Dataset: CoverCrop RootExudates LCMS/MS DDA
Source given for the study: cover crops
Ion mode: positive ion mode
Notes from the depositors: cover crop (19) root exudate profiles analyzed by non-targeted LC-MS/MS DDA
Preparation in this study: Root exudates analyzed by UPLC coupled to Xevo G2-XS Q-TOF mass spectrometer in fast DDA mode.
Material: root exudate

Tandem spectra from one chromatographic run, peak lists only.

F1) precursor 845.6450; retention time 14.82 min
231.154 = 626
278.174 = 729
295.104 = 660
391.243 = 695
479.568 = 695
523.205 = 834
529.422 = 938
538.390 = 626
545.407 = 626
619.025 = 1633
694.456 = 1008
751.638 = 695
765.708 = 1564
773.562 = 834
799.641 = 626
799.732 = 799
801.387 = 729
829.940 = 695
845.638 = 9999

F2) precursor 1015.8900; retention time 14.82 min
283.120 = 312
505.507 = 262
519.444 = 9999
520.421 = 336
520.450 = 1863
521.457 = 337
569.479 = 337
630.493 = 225
645.760 = 225
728.024 = 349

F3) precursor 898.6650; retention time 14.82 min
99.082 = 1263
133.087 = 556
162.123 = 480
244.161 = 455
395.022 = 455
483.277 = 505
649.808 = 682
683.423 = 480
686.010 = 480
737.485 = 480
746.902 = 505
749.058 = 606
788.192 = 531
802.615 = 505
849.633 = 480
853.551 = 556
866.906 = 784
881.663 = 505
898.659 = 9999

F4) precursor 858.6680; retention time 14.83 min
108.089 = 4760
125.110 = 9999
177.131 = 9999
304.257 = 4286
334.211 = 5474
398.349 = 4521
413.830 = 6430
487.462 = 4760
524.859 = 4521
572.425 = 4286
611.918 = 4760
669.545 = 5474
725.016 = 4286
733.605 = 5000
744.938 = 5474
774.623 = 5474
784.474 = 4286
790.600 = 5474
798.095 = 4760

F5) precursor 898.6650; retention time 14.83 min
186.118 = 2969
235.160 = 9999
271.201 = 5938
383.212 = 3436
483.380 = 3280
491.382 = 5311
499.114 = 2811
660.423 = 3280
712.983 = 4217
771.900 = 3750
814.679 = 3125

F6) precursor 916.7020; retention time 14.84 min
255.132 = 1251
485.935 = 1377
531.581 = 1251
598.084 = 1313
705.535 = 1189
735.958 = 1251
775.980 = 1189
871.762 = 1627
890.106 = 1501
891.429 = 1689
916.705 = 9999

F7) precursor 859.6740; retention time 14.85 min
441.946 = 5250
521.835 = 4749
545.229 = 4498
563.487 = 5250
580.452 = 5748
741.716 = 9999
771.665 = 9999

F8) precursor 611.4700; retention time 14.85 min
175.097 = 5237
219.999 = 9999
237.150 = 5950
240.150 = 4758
268.017 = 5950
281.056 = 4283
357.150 = 4283
372.737 = 4520
387.232 = 4283
439.277 = 4758
569.506 = 6901
571.345 = 5237

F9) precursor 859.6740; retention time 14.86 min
175.135 = 521
233.169 = 561
237.087 = 501
256.945 = 420
441.303 = 481
545.343 = 401
565.424 = 381
570.939 = 381
654.914 = 420
765.658 = 401
769.666 = 701
799.605 = 1302
823.688 = 541
825.533 = 441
841.551 = 541
859.675 = 9999

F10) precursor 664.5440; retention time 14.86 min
188.104 = 733
270.985 = 814
313.105 = 1302
445.260 = 733
496.246 = 936
496.273 = 854
582.948 = 733
607.387 = 2034
624.282 = 1099
624.406 = 773
625.300 = 1017
664.544 = 9999

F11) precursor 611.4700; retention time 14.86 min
228.187 = 7140
231.071 = 9999
260.997 = 6283
272.977 = 8567
293.040 = 6283
312.267 = 5713
411.159 = 5713
526.988 = 5143
565.481 = 7140
566.373 = 6000
568.216 = 5713
570.482 = 5143
571.511 = 9142

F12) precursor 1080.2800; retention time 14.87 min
329.239 = 4736
352.149 = 7894
584.517 = 9999
662.546 = 6582
826.971 = 4736
906.359 = 5000
1047.858 = 5000
1077.785 = 5792

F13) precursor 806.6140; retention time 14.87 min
99.086 = 2317
333.191 = 2196
367.237 = 2684
519.426 = 2439
549.517 = 9999
550.423 = 2317
550.438 = 2684
561.377 = 2196
584.307 = 2561
637.547 = 2439
680.503 = 4756
749.567 = 2196
761.432 = 3538
766.972 = 2684
770.569 = 3171
782.838 = 7319
790.685 = 3049

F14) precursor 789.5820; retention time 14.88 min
313.159 = 847
511.170 = 726
545.372 = 726
587.458 = 1210
604.454 = 1130
607.388 = 1533
715.549 = 928
719.779 = 847
727.509 = 1533
727.546 = 1917
789.573 = 9999

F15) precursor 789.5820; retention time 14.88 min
100.116 = 361
279.199 = 1515
427.428 = 325
505.291 = 325
511.734 = 1172
527.411 = 433
585.382 = 361
636.829 = 1118
709.003 = 740
743.577 = 361
772.615 = 505
789.577 = 9999

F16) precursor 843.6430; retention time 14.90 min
220.147 = 3536
255.194 = 3049
347.295 = 2806
348.247 = 9999
410.731 = 2318
421.087 = 2318
573.476 = 2195
587.411 = 4269
612.565 = 2806
664.619 = 3659
687.148 = 2195
737.575 = 2440
809.364 = 2440
830.809 = 2806

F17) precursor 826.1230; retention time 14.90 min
59.054 = 456
215.143 = 569
241.140 = 433
338.245 = 660
511.393 = 569
511.415 = 684
586.415 = 729
597.854 = 478
601.525 = 752
627.910 = 410
657.525 = 456
742.511 = 456
742.674 = 410
785.323 = 547
826.116 = 9999

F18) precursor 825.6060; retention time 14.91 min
117.088 = 543
219.063 = 784
311.072 = 633
484.381 = 603
541.326 = 573
551.016 = 663
732.576 = 603
741.548 = 663
789.630 = 633
791.626 = 543
796.535 = 814
807.563 = 543
818.483 = 573
825.598 = 9999

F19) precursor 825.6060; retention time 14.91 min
247.129 = 541
521.229 = 640
555.374 = 516
566.491 = 443
571.888 = 640
653.521 = 492
677.473 = 565
680.431 = 959
719.212 = 664
720.960 = 492
763.497 = 516
785.460 = 443
791.640 = 688
825.599 = 9999

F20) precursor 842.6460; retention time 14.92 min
266.143 = 499
337.116 = 449
434.094 = 449
534.471 = 524
544.545 = 598
552.365 = 623
574.407 = 948
614.385 = 474
625.281 = 474
685.447 = 499
685.466 = 524
720.489 = 598
761.635 = 524
842.645 = 9999

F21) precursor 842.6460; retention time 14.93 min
100.114 = 886
177.127 = 1213
337.300 = 787
346.003 = 623
373.184 = 623
431.221 = 918
557.119 = 951
588.396 = 655
682.637 = 655
710.498 = 787
743.586 = 655
842.657 = 9999

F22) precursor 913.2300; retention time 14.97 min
175.034 = 1332
179.118 = 904
430.097 = 952
432.963 = 1047
580.827 = 1618
828.596 = 1047
839.611 = 3236
913.227 = 9999

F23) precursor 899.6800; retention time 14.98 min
295.318 = 4091
428.935 = 4091
446.301 = 9999
492.784 = 6591
508.905 = 5230
578.970 = 4319
683.596 = 6821
722.460 = 5456
729.816 = 4774
784.689 = 4545
801.646 = 6139
820.397 = 6139
820.624 = 4545

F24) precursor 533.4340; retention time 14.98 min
353.224 = 5002
449.370 = 5836
523.376 = 5560
533.431 = 9999

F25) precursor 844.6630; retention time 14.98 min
202.918 = 678
334.068 = 652
495.362 = 495
509.401 = 521
511.238 = 600
572.375 = 652
621.425 = 730
637.088 = 495
657.452 = 521
666.317 = 626
714.001 = 730
775.214 = 469
822.232 = 521
844.668 = 9999

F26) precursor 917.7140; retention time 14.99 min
185.111 = 597
298.247 = 1108
349.171 = 512
383.118 = 597
461.307 = 512
477.315 = 710
685.601 = 512
758.448 = 512
805.197 = 568
833.647 = 1337
835.593 = 540
877.082 = 710
917.716 = 9999

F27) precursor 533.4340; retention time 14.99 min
243.060 = 6587
249.148 = 6828
288.179 = 9999
451.241 = 4635
466.790 = 7075

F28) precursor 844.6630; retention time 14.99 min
89.056 = 6059
371.254 = 5759
422.302 = 6059
481.231 = 5455
484.106 = 5759
490.486 = 6970
507.358 = 6059
560.371 = 5759
578.914 = 5455
640.513 = 5455
714.438 = 6970
726.525 = 5759
741.666 = 7880
755.676 = 6362
817.471 = 9999
818.457 = 5455

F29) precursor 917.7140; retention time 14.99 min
253.293 = 530
370.291 = 424
406.037 = 467
522.452 = 467
534.929 = 403
581.363 = 424
662.499 = 509
715.752 = 743
805.563 = 446
855.641 = 382
884.346 = 382
913.500 = 382
917.708 = 9999

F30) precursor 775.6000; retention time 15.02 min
177.108 = 3841
225.074 = 7682
281.224 = 5658
285.109 = 3841
300.309 = 4648
371.878 = 5053
477.357 = 3638
479.360 = 4848
482.994 = 3841
491.330 = 4041
491.346 = 9999
521.201 = 3638
601.644 = 4041
615.510 = 4041
621.395 = 3638
694.923 = 3841
722.004 = 4848
735.318 = 3638
739.538 = 5862

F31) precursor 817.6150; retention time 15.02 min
342.344 = 134
401.251 = 218
436.979 = 162
461.368 = 126
476.408 = 155
477.933 = 190
519.358 = 148
521.474 = 148
560.433 = 197
574.397 = 126
590.413 = 134
661.456 = 126
662.484 = 260
672.478 = 126
677.439 = 126
706.228 = 126
713.633 = 148
717.507 = 169
733.552 = 155
736.936 = 211
757.723 = 380
775.651 = 211
780.989 = 190
817.613 = 9999

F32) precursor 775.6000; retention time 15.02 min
217.054 = 2592
225.074 = 2346
332.311 = 2841
351.077 = 2222
515.444 = 2717
519.338 = 2346
519.369 = 2592
547.109 = 5063
631.486 = 2469
632.031 = 2592
643.531 = 3333
713.535 = 2346
733.190 = 2346
734.471 = 2346
734.957 = 5804
741.578 = 5433
747.577 = 9999

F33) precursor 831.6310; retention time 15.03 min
214.255 = 107
233.169 = 73
292.236 = 73
321.228 = 88
401.146 = 80
429.072 = 84
457.657 = 126
459.819 = 84
509.457 = 69
553.404 = 92
562.944 = 84
614.541 = 378
615.518 = 229
645.549 = 76
663.569 = 69
678.995 = 69
750.951 = 88
756.486 = 88
760.658 = 69
788.536 = 69
831.637 = 9999

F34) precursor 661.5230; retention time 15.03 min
136.064 = 6126
142.941 = 9032
222.138 = 5804
321.244 = 6772
336.295 = 9032
427.367 = 9349
475.161 = 7093
503.753 = 9999
544.999 = 6451
551.319 = 5804
607.388 = 7093
620.433 = 5804
634.084 = 6772

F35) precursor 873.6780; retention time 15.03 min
276.043 = 502
368.234 = 809
369.371 = 641
568.839 = 530
686.480 = 558
705.408 = 837
737.983 = 502
782.550 = 781
833.918 = 641
857.836 = 502
873.683 = 9999

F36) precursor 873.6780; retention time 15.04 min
407.117 = 707
445.145 = 565
465.049 = 509
538.485 = 594
549.370 = 622
551.023 = 707
562.840 = 1130
602.212 = 792
618.440 = 509
639.479 = 565
643.391 = 509
646.073 = 565
655.524 = 594
793.594 = 594
828.596 = 735
837.778 = 594
845.620 = 933
857.887 = 650
873.677 = 9999

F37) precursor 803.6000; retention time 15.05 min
226.939 = 216
293.095 = 177
319.222 = 206
436.459 = 236
463.262 = 304
472.309 = 226
504.308 = 236
505.131 = 334
543.356 = 186
573.003 = 510
588.870 = 618
659.419 = 196
704.460 = 196
761.692 = 177
762.948 = 206
768.659 = 226
778.483 = 186
803.605 = 9999

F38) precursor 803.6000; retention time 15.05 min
104.105 = 149
222.077 = 134
248.246 = 134
279.153 = 290
281.053 = 134
318.169 = 193
320.223 = 149
430.106 = 156
434.967 = 134
435.962 = 193
482.746 = 134
505.352 = 178
505.377 = 134
518.871 = 193
547.226 = 141
583.159 = 163
620.610 = 134
644.533 = 134
645.549 = 141
690.577 = 223
719.547 = 134
731.847 = 156
752.452 = 134
803.604 = 9999

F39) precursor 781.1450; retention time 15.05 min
185.131 = 417
493.186 = 1099
560.473 = 549
626.916 = 483
628.770 = 659
645.172 = 725
653.408 = 395
735.665 = 527
736.601 = 439
745.499 = 2329
745.551 = 989
746.580 = 417
764.164 = 483
781.153 = 9999

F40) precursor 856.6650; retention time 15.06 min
162.133 = 415
267.838 = 463
308.191 = 351
351.275 = 351
426.083 = 383
525.060 = 303
574.897 = 367
674.448 = 478
691.961 = 702
773.631 = 287
839.809 = 431
856.664 = 9999

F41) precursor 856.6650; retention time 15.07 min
522.304 = 998
549.489 = 641
570.980 = 641
694.908 = 891
717.977 = 1247
722.467 = 784
771.642 = 677
798.461 = 891
811.589 = 677
811.677 = 926
853.608 = 713
856.658 = 9999

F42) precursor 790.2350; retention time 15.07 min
131.069 = 6757
213.122 = 9999
221.081 = 6488
359.296 = 5136
371.089 = 5405
380.211 = 5677
417.996 = 4863
493.844 = 6488
633.500 = 4863
733.591 = 6757
790.230 = 5405

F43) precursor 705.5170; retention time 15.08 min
124.119 = 1185
207.912 = 1185
261.261 = 1372
341.357 = 1185
365.137 = 1185
383.062 = 1310
445.093 = 2121
467.273 = 1123
562.796 = 1123
579.378 = 5177
603.500 = 1185
632.386 = 1996
665.483 = 1497
669.249 = 2058
672.146 = 1248
688.611 = 1123
694.122 = 1497
705.514 = 9999

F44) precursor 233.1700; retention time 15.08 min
69.046 = 7660
106.061 = 519
109.053 = 545
118.087 = 597
151.122 = 9999
152.130 = 493
204.078 = 467

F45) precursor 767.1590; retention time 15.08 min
69.041 = 326
177.088 = 452
257.045 = 633
270.209 = 362
387.129 = 398
431.315 = 416
511.248 = 633
593.516 = 380
599.353 = 326
607.401 = 814
710.854 = 380
767.170 = 9999

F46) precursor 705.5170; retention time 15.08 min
185.019 = 4500
185.092 = 5499
279.040 = 5251
393.906 = 6752
435.274 = 7499
464.311 = 8749
486.216 = 6501
537.320 = 5499
559.288 = 8002
559.458 = 9999
559.475 = 5998
561.481 = 5998
573.484 = 4748
607.399 = 5000
615.429 = 9497
642.589 = 4500
676.393 = 5251
697.026 = 4500

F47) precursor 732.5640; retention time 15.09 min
157.102 = 6339
185.849 = 4391
383.968 = 5852
430.046 = 4391
476.323 = 9999
484.691 = 5123
520.012 = 4391
548.341 = 4879
692.994 = 5364
706.390 = 5123
710.815 = 4635

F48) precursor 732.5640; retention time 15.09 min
120.989 = 4221
127.944 = 4887
161.018 = 5333
196.003 = 4000
210.108 = 7775
299.147 = 4887
433.022 = 4221
476.339 = 4442
476.365 = 6218
481.236 = 5999
494.174 = 4221
550.973 = 4000
562.463 = 4000
598.506 = 4000
605.503 = 4000
703.514 = 4221
714.948 = 9999
716.536 = 4442

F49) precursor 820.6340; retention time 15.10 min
210.151 = 541
309.225 = 513
383.125 = 513
397.202 = 541
427.418 = 570
465.332 = 513
499.253 = 798
549.370 = 513
549.484 = 598
562.396 = 541
592.921 = 598
621.422 = 940
667.997 = 712
673.601 = 541
762.600 = 513
818.385 = 598
820.622 = 3015
820.645 = 9999

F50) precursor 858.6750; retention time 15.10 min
273.181 = 2000
342.015 = 2111
347.262 = 2221
441.310 = 2333
528.404 = 2889
617.465 = 3109
711.489 = 2221
743.340 = 2333
774.615 = 2666
822.557 = 2999
824.562 = 2554
831.628 = 9999

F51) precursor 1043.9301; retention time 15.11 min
247.242 = 809
454.026 = 466
533.453 = 9999
534.448 = 1709
534.466 = 1642
616.808 = 490
736.582 = 490
958.796 = 637
1008.716 = 490
1016.614 = 466
1043.920 = 613
